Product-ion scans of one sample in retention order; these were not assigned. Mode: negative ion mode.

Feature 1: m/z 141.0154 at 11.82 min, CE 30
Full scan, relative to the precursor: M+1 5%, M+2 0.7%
Mz: [93.5650, 110.8169, 127.0988]
intensity: [957, 999, 899]

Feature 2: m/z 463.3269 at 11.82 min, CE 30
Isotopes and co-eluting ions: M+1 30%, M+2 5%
Mz: [116.1096, 164.1284, 191.8054, 201.2262, 217.0020, 331.2660, 403.3078, 434.6541]
intensity: [58, 74, 68, 148, 984, 133, 999, 71]

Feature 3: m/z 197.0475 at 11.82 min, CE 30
Mz: [115.0387, 115.0750, 154.9461, 171.1159]
intensity: [503, 999, 247, 127]

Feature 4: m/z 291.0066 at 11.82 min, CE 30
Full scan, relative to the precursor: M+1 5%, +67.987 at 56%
Mz: [126.9997, 141.0154, 197.9186]
intensity: [999, 472, 64]

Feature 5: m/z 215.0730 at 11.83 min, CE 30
Mz: [93.0523, 101.0575, 111.0798, 138.0375, 142.9960, 143.9989, 147.0996, 149.1153, 154.9459, 158.0060, 159.0093, 172.9566, 196.9925, 215.0728]
intensity: [14, 7, 8, 10, 11, 13, 58, 119, 315, 8, 8, 48, 37, 999]

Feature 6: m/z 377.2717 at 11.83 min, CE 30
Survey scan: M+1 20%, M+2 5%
Mz: [81.8457, 108.5508, 124.5126, 157.4700, 199.4160, 242.4782, 353.4873, 356.6171]
intensity: [481, 560, 498, 557, 999, 533, 583, 523]

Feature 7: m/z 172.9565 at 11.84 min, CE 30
Mz: [154.9459, 172.9565]
intensity: [999, 192]

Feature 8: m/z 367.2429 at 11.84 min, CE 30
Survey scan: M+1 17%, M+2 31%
Mz: [83.0485, 174.9911, 202.9866, 212.2515, 217.0018]
intensity: [73, 167, 999, 104, 828]

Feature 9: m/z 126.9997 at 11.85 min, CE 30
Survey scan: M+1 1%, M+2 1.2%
Mz: [72.0862, 112.0506]
intensity: [999, 914]

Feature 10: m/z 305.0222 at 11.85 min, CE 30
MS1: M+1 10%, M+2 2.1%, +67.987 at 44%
Mz: [99.0047, 141.0154, 141.0500]
intensity: [23, 999, 44]

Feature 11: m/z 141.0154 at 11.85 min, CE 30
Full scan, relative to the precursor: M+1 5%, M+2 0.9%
Mz: [72.4134, 107.7974, 130.8008, 137.1943]
intensity: [928, 999, 900, 939]

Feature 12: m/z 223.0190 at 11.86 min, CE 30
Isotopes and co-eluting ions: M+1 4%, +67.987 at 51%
Mz: [99.0048, 141.0154, 141.0517, 198.0748]
intensity: [40, 999, 26, 22]

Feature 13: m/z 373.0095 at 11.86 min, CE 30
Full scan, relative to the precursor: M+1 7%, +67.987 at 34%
Mz: [126.9997, 127.0361, 141.0154, 141.0515, 197.0339, 197.0556, 304.2099, 331.2664]
intensity: [999, 27, 675, 28, 33, 59, 23, 208]

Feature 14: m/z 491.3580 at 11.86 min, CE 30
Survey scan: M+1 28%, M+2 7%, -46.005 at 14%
Mz: [98.0637, 176.9864, 203.0742, 299.3127, 391.2349, 409.2447, 431.2204, 453.8885]
intensity: [147, 179, 144, 133, 999, 328, 141, 172]

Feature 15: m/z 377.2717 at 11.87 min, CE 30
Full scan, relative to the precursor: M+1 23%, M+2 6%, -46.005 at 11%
Mz: [72.0942, 95.9031, 159.0351, 201.0708, 304.0896, 316.9331]
intensity: [568, 534, 619, 999, 617, 618]

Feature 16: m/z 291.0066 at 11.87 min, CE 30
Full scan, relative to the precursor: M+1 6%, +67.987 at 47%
Mz: [126.9997, 141.0154, 141.0513, 232.9237]
intensity: [999, 471, 29, 56]

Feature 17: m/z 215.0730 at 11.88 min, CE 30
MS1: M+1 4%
Mz: [92.0485, 93.0520, 138.0378, 147.0996, 149.1153, 154.9459, 172.9563, 196.9926, 215.0726]
intensity: [10, 30, 10, 55, 112, 478, 78, 53, 999]

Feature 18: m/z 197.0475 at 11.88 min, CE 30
Mz: [115.0383, 115.0746, 139.0055, 151.8928, 154.9461, 172.9569, 176.9279, 178.9243]
intensity: [310, 999, 227, 134, 228, 138, 512, 269]

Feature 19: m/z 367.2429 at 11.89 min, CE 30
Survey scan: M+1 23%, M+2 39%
Mz: [79.0463, 174.9913, 202.9858, 217.0025, 217.0394, 236.9228, 304.2158, 323.2268, 365.4171]
intensity: [98, 165, 999, 761, 95, 110, 149, 112, 100]

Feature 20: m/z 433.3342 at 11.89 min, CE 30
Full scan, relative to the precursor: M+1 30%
Mz: [104.9524, 118.9681, 200.0132, 258.7859, 331.2657, 378.7083]
intensity: [973, 999, 950, 576, 930, 539]

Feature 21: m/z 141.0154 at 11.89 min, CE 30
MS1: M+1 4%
Mz: [76.3595, 95.3626, 125.3476, 131.1209]
intensity: [979, 999, 823, 926]

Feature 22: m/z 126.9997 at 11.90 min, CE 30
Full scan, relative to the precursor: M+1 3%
Mz: [75.6065, 121.4999]
intensity: [999, 807]

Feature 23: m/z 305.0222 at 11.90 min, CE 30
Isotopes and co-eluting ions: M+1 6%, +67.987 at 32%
Mz: [99.0047, 141.0154, 141.0519]
intensity: [26, 999, 37]

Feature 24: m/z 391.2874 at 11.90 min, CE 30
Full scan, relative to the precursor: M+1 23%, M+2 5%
Mz: [96.9686, 98.1220, 132.8422, 200.8758, 331.2676]
intensity: [164, 169, 181, 230, 999]

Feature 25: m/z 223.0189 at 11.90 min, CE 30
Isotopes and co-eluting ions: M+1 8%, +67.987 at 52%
Mz: [99.0047, 141.0154, 141.0503]
intensity: [36, 999, 38]

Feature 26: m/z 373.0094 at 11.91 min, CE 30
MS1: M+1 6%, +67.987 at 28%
Mz: [126.9997, 127.0362, 141.0154, 141.0516, 209.0034, 331.2671]
intensity: [999, 32, 732, 28, 34, 245]

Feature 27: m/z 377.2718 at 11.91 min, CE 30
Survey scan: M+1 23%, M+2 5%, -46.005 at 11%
Mz: [153.8244, 157.0484, 197.2416, 304.2128]
intensity: [139, 161, 999, 234]

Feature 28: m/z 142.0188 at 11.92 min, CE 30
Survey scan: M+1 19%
Mz: [71.4033, 73.2296, 85.6298, 128.8601]
intensity: [909, 787, 999, 766]

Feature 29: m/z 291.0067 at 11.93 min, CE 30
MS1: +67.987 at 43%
Mz: [126.9997, 127.0361, 141.0154, 141.0525]
intensity: [999, 27, 410, 27]

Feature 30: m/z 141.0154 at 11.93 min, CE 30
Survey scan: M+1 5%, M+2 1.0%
Mz: [70.0910, 73.0718, 76.0168, 85.0442, 86.0488, 86.9922, 87.0172, 92.0949, 92.8818, 98.8514, 107.8732, 133.9694, 135.0438]
intensity: [737, 902, 659, 732, 859, 943, 743, 906, 893, 709, 681, 999, 731]

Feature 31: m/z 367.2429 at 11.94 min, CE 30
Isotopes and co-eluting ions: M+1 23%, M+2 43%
Mz: [98.0343, 128.9730, 130.0826, 168.0375, 174.9917, 200.0176, 202.9866, 217.0024, 304.2037]
intensity: [101, 104, 97, 108, 449, 178, 999, 745, 105]

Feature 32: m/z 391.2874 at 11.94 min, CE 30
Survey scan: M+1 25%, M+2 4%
Mz: [73.0168, 75.0316, 202.2588, 331.2653]
intensity: [242, 193, 277, 999]

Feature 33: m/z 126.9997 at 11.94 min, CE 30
Mz: [75.6912, 83.1824]
intensity: [999, 923]

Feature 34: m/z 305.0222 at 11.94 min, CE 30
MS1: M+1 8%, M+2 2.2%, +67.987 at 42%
Mz: [141.0154, 141.0502]
intensity: [999, 52]

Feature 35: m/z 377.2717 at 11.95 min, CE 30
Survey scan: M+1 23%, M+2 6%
Mz: [77.4472, 83.7163, 85.3122, 94.4003, 201.0619, 304.6191, 357.8494]
intensity: [505, 510, 556, 535, 999, 700, 626]

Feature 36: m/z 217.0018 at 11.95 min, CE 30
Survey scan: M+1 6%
Mz: [132.9809, 156.9425, 174.9911, 217.0019]
intensity: [43, 34, 999, 749]

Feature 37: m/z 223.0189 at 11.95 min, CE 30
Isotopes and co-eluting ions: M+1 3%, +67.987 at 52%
Mz: [99.0051, 141.0154, 141.0516]
intensity: [39, 999, 29]

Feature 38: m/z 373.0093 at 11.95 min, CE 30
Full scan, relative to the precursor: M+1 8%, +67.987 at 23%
Mz: [126.9997, 141.0155, 141.0520, 209.0028, 331.2654]
intensity: [999, 648, 41, 38, 248]

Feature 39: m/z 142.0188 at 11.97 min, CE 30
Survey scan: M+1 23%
Mz: [142.0397]
intensity: [999]

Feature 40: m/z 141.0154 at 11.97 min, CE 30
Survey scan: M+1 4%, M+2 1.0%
Mz: [83.7986, 88.6949, 109.7457, 121.0969]
intensity: [887, 999, 980, 840]

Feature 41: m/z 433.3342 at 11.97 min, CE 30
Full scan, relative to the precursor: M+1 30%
Mz: [88.0854, 118.9681, 331.2664, 372.6937]
intensity: [548, 880, 999, 606]

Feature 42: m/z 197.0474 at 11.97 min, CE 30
Mz: [115.0386, 115.0751, 116.0949, 139.0046, 154.9457, 176.9286, 178.9255]
intensity: [282, 999, 158, 198, 696, 383, 278]

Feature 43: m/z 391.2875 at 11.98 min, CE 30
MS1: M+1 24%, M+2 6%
Mz: [91.1014, 188.0892, 198.1385, 198.1582, 279.1793, 331.2649]
intensity: [175, 178, 583, 324, 197, 999]

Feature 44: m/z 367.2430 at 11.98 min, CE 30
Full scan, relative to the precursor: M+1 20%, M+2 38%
Mz: [127.0682, 174.9907, 200.0089, 202.9865, 217.0013, 238.9924, 304.2152, 329.7188]
intensity: [115, 172, 246, 999, 810, 137, 114, 128]

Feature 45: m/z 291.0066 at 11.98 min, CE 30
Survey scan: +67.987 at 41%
Mz: [126.9997, 141.0153, 232.9237]
intensity: [999, 399, 26]

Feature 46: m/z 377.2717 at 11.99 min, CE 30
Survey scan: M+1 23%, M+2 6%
Mz: [83.6217, 102.9562, 190.5483, 202.2592]
intensity: [699, 785, 816, 999]

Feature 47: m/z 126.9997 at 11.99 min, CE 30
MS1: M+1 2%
Mz: [71.1468, 81.3741]
intensity: [959, 999]

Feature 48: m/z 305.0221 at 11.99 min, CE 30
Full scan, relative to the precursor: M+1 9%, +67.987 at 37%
Mz: [99.0048, 141.0154, 141.0521]
intensity: [22, 999, 39]

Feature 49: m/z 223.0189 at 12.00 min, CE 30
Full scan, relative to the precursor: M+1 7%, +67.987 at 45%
Mz: [99.0046, 141.0154, 141.0524]
intensity: [46, 999, 25]

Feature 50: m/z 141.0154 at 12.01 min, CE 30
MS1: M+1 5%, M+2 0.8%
Mz: [89.8294, 102.6332]
intensity: [999, 847]

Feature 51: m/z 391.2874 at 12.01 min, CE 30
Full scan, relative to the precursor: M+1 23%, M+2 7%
Mz: [82.4342, 94.6606, 108.5110, 120.0097, 121.3905, 144.7183, 197.4670, 331.2668]
intensity: [105, 115, 109, 111, 103, 110, 742, 999]

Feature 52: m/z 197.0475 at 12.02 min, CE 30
Mz: [74.0033, 115.0385, 115.0749, 128.1686, 139.0058, 154.9459, 176.9276]
intensity: [112, 231, 999, 116, 261, 485, 213]

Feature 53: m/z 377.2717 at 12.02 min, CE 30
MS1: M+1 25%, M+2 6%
Mz: [85.4814, 103.2209, 112.7362, 191.2002, 198.1452]
intensity: [171, 198, 174, 222, 999]

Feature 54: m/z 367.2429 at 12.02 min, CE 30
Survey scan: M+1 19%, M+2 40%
Mz: [70.0727, 200.0114, 202.9862, 217.0023, 222.7716, 237.2176, 315.7980]
intensity: [158, 239, 999, 929, 177, 162, 173]

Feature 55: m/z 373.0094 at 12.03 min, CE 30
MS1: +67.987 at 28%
Mz: [126.9997, 141.0154, 141.0522, 209.0032, 311.8809, 331.2660]
intensity: [999, 694, 32, 37, 30, 257]

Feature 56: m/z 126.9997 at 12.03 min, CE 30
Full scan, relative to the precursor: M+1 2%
Mz: [104.2335, 109.4902]
intensity: [882, 999]

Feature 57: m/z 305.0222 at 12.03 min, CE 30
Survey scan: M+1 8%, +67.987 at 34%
Mz: [141.0154, 141.0515]
intensity: [999, 37]

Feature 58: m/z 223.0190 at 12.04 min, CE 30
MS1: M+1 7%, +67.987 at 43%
Mz: [99.0047, 141.0154, 141.0510]
intensity: [37, 999, 25]

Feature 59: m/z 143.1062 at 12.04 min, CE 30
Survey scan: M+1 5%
Mz: [78.8024, 96.8648, 98.3372, 143.1063]
intensity: [64, 75, 67, 999]

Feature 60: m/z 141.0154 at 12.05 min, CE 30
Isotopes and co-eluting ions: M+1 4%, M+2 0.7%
Mz: [77.7461, 78.5471]
intensity: [999, 923]

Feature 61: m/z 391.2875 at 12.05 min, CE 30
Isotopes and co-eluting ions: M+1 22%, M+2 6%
Mz: [80.7837, 128.4252, 197.4631, 197.4848, 304.2113, 331.2675]
intensity: [161, 218, 392, 980, 301, 999]

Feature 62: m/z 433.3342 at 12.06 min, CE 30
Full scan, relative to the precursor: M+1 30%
Mz: [83.8692, 96.8497, 104.2383, 118.9678, 128.3110, 373.3133]
intensity: [759, 665, 696, 999, 755, 916]

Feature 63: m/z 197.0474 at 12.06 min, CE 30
Mz: [106.0674, 115.0386, 115.0750, 124.9048, 129.0898, 139.0057, 154.9462, 182.0031]
intensity: [101, 246, 999, 107, 114, 649, 450, 126]

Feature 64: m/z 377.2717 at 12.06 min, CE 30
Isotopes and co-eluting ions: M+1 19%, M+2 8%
Mz: [75.8726, 128.0767, 132.9355, 198.1427, 214.1736, 280.3217, 304.2186]
intensity: [182, 189, 198, 999, 233, 180, 321]

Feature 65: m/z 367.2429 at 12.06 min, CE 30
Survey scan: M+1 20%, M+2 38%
Mz: [165.7967, 174.9893, 200.0093, 202.9875, 217.0013, 246.7620]
intensity: [127, 219, 287, 999, 803, 140]

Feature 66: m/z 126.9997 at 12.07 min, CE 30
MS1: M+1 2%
Mz: [74.3406]
intensity: [999]

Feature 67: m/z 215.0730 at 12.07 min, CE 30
Mz: [89.1265, 93.0522, 138.0377, 139.0409, 142.9953, 147.0997, 149.1152, 154.9459, 172.9566, 196.9929, 203.0714, 215.0726]
intensity: [7, 15, 12, 10, 10, 59, 124, 360, 63, 46, 7, 999]

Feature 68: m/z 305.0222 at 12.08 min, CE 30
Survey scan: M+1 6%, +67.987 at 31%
Mz: [141.0154, 141.0515]
intensity: [999, 33]

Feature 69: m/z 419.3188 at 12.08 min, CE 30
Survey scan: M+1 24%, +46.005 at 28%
Mz: [104.9527, 124.9361, 246.0112, 255.2328, 337.2354]
intensity: [464, 456, 474, 999, 780]

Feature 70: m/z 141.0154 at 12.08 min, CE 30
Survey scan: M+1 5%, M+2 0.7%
Mz: [99.5336, 104.9292, 115.7759, 123.2309]
intensity: [927, 941, 999, 968]

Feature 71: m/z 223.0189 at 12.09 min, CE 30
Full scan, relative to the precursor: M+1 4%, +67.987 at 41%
Mz: [99.0047, 141.0154, 141.0522]
intensity: [37, 999, 27]

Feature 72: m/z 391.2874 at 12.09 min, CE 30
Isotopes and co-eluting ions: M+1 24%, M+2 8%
Mz: [80.9508, 166.8738, 197.2279, 331.2677]
intensity: [108, 144, 752, 999]

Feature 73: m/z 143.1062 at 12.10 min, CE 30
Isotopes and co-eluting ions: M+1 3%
Mz: [83.9733, 93.8677, 143.1062]
intensity: [58, 61, 999]

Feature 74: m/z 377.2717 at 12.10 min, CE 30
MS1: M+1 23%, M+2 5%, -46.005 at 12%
Mz: [74.0270, 141.0090, 304.2057, 363.2018]
intensity: [689, 619, 999, 755]

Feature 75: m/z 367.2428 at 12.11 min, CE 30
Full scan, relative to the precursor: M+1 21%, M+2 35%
Mz: [140.8590, 202.2581, 202.9865, 217.0023]
intensity: [215, 292, 999, 363]

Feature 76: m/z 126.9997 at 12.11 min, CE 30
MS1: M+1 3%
Mz: [76.5044]
intensity: [999]

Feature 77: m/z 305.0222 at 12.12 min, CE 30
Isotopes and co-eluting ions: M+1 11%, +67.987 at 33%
Mz: [99.0050, 141.0154, 141.0521]
intensity: [23, 999, 30]

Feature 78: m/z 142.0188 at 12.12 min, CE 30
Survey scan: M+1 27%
Mz: [137.3180]
intensity: [999]

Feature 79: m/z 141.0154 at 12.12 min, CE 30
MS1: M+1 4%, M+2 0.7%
Mz: [77.3722, 80.1021, 105.2265]
intensity: [999, 832, 937]

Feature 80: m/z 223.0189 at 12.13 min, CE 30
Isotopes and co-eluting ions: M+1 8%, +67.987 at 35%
Mz: [99.0047, 141.0154, 197.9180]
intensity: [21, 999, 27]

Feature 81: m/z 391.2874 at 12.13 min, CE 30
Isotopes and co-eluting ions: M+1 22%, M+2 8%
Mz: [80.0837, 139.9092, 155.9018, 197.2368, 225.1242, 304.2038, 331.2659]
intensity: [126, 164, 139, 888, 135, 238, 999]

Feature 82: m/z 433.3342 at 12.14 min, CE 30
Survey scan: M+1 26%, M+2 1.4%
Mz: [81.0464, 118.9678, 198.0182, 198.0409, 331.2671]
intensity: [222, 317, 999, 444, 419]

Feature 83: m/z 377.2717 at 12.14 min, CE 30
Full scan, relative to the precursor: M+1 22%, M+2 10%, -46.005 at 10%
Mz: [76.9315, 79.9854, 189.8706, 199.2253, 205.0971, 289.1962]
intensity: [248, 273, 330, 999, 318, 262]

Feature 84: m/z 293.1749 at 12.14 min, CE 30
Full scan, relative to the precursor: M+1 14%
Mz: [71.0126, 96.9582, 102.9556, 136.0885, 140.0299, 192.1152, 193.1584, 220.1459, 221.1536, 227.9499, 236.1043, 236.1304, 249.1840, 293.1760]
intensity: [35, 21, 22, 89, 24, 129, 563, 273, 894, 23, 999, 42, 166, 375]

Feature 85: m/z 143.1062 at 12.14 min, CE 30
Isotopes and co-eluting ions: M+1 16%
Mz: [73.0481, 102.9059, 143.1062]
intensity: [42, 48, 999]

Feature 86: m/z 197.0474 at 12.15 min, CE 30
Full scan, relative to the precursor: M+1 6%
Mz: [115.0385, 115.0749, 139.0056, 154.9461]
intensity: [418, 999, 506, 205]

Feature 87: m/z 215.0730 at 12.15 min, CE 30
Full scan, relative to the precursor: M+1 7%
Mz: [92.0489, 93.0521, 118.0426, 142.9953, 143.9990, 147.0995, 149.1152, 154.9458, 159.0102, 172.9562, 196.9930, 201.2281, 215.0726]
intensity: [13, 15, 7, 7, 25, 59, 106, 330, 7, 49, 43, 12, 999]

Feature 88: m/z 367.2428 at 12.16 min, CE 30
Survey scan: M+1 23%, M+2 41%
Mz: [135.1453, 199.0197, 202.9855, 217.0017, 272.1804]
intensity: [258, 644, 999, 608, 288]

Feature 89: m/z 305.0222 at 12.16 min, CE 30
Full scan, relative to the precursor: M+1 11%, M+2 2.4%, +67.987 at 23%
Mz: [141.0154, 141.0520]
intensity: [999, 22]

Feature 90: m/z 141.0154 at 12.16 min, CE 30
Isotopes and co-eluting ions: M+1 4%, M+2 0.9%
Mz: [101.9829, 102.5795, 102.5953, 116.6262, 126.2202]
intensity: [917, 960, 844, 999, 879]

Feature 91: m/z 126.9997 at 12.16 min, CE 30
Mz: [107.6384, 113.9142, 116.6821]
intensity: [972, 903, 999]

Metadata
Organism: Homo sapiens
Acquired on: Thermo Q Exactive Plus Orbitrap
Study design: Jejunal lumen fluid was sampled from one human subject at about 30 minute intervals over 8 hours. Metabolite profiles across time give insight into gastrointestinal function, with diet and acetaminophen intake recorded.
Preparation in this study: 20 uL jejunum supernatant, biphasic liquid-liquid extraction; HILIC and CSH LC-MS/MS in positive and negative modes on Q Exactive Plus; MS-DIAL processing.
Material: jejunum lumen supernatant
Time: time point 13
Method: CSH, negative mode
Sample: factor: Time point 13
Title: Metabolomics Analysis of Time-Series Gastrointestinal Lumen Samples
